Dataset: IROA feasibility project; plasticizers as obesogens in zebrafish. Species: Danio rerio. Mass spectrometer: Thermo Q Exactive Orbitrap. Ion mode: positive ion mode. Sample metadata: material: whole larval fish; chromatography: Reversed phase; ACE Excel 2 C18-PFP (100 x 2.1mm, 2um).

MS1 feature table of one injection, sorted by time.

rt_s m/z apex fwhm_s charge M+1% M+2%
904 107.070 3.8e4 7 - - -
905 289.273 1.2e5 7 1 25 -
905 306.299 1.0e5 7 1 20 -
905 301.215 6.4e4 3 1 19 -
906 299.257 9.4e4 3 1 21 -
906 255.231 4.5e4 20 1 23 -
906 85.076 9.7e4 1 - - -
908 371.182 1.7e5 3 1 20 -
908 366.226 8.9e4 3 1 24 -
908 349.201 2.1e5 3 1 23 -
908 81.520 4.3e4 5 - - -
908 219.065 3.9e4 3 - - -
909 88.076 1.2e5 6 - - -
910 285.278 3.6e4 4 - - -
911 81.520 4.8e4 2 - - -
911 300.290 1.9e5 3 1 21 -
912 253.288 5.2e4 14 - - -
912 312.325 3.9e4 12 1 25 -
913 279.158 1.4e5 6 1 16 -
913 443.238 1.3e5 3 1 27 4
913 85.076 1.0e5 1 - - -
913 438.283 9.2e4 3 1 31 -
913 403.247 5.8e4 2 1 26 -
913 143.106 6.8e4 3 - - -
913 81.520 3.9e4 3 - - -
914 221.153 1.4e5 3 1 14 -
914 280.263 4.9e4 3 - - -
915 88.076 1.1e5 4 - - -
915 438.379 4.1e4 4 1 28 -
916 81.520 4.8e4 6 - - -
916 424.306 4.4e4 3 1 34 -
916 429.261 1.9e5 3 1 25 -
917 97.076 7.5e4 17 - - -
917 88.076 1.2e5 3 1 6 -
918 80.948 5.7e4 138 - - -
918 85.076 7.4e4 2 - - -
919 283.262 4.1e4 4 - - -
921 88.076 1.2e5 5 - - -
921 85.076 8.2e4 1 - - -
921 356.353 4.4e4 3 - - -
921 433.989 3.6e4 5 - - -
921 394.353 6.1e4 4 1 21 -
923 227.200 4.1e4 3 - - -
926 119.086 2.4e5 3 1 10 -
926 338.342 5.7e4 9 - - -
926 356.353 4.0e4 3 1 25 -
927 85.076 1.2e5 2 - - -
927 217.159 4.8e4 3 1 17 -
927 221.153 1.8e5 3 1 15 -
927 88.076 1.2e5 3 1 6 -
927 808.580 8.2e4 50 - - -
927 350.326 6.7e4 4 1 27 45
928 228.232 4.3e4 4 - - -
928 88.076 1.1e5 7 - - -
928 81.521 3.8e4 3 - - -
929 85.076 1.4e5 1 - - -
929 113.071 4.6e4 1 - - -
929 149.023 1.2e5 5 1 10 -
929 167.034 3.9e4 4 - - -
930 279.158 1.2e5 4 1 17 -
930 429.261 6.4e4 3 1 26 -
930 434.466 3.7e4 7 - - -
930 251.047 8.9e4 3 1 17 -
930 407.278 7.2e4 3 1 27 -
930 684.206 3.8e4 41 - - -
931 85.076 1.7e5 1 - - -
933 85.076 7.6e4 1 - - -
934 85.076 9.3e4 1 - - -
935 135.080 7.1e4 3 - - -
935 289.272 3.5e4 3 - - -
936 88.076 1.2e5 2 - - -
936 286.309 5.3e4 5 1 21 -
936 85.076 1.1e5 2 - - -
937 371.314 4.6e4 7 - - -
937 311.294 1.1e5 3 1 20 -
937 333.276 3.7e4 3 - - -
939 925.269 4.1e4 29 - - -
940 88.076 1.2e5 5 - - -
940 85.076 1.2e5 2 - - -
940 90.976 1.1e5 265 - - -
940 84.058 5.4e4 39 - - -
940 149.044 4.2e4 3 - - -
940 568.188 4.0e4 3 1 60 36
941 559.132 2.6e5 3 1 49 34
941 223.063 1.7e5 3 - - -
941 519.140 1.5e5 3 1 50 31
941 537.147 9.7e4 2 1 46 31
941 190.071 5.9e4 3 - - -
941 331.190 1.5e5 3 1 23 -
941 785.583 8.1e4 57 - - -
941 167.055 4.5e4 3 - - -
941 297.081 4.1e4 3 1 30 -
941 355.068 3.8e4 3 1 35 23
941 353.171 3.5e4 3 - - -
942 433.991 3.9e4 2 - - -
942 88.076 1.1e5 2 - - -
943 85.076 1.2e5 1 - - -
943 71.085 3.5e4 1 - - -
943 924.269 4.6e4 31 - - -
944 71.085 5.7e4 1 - - -
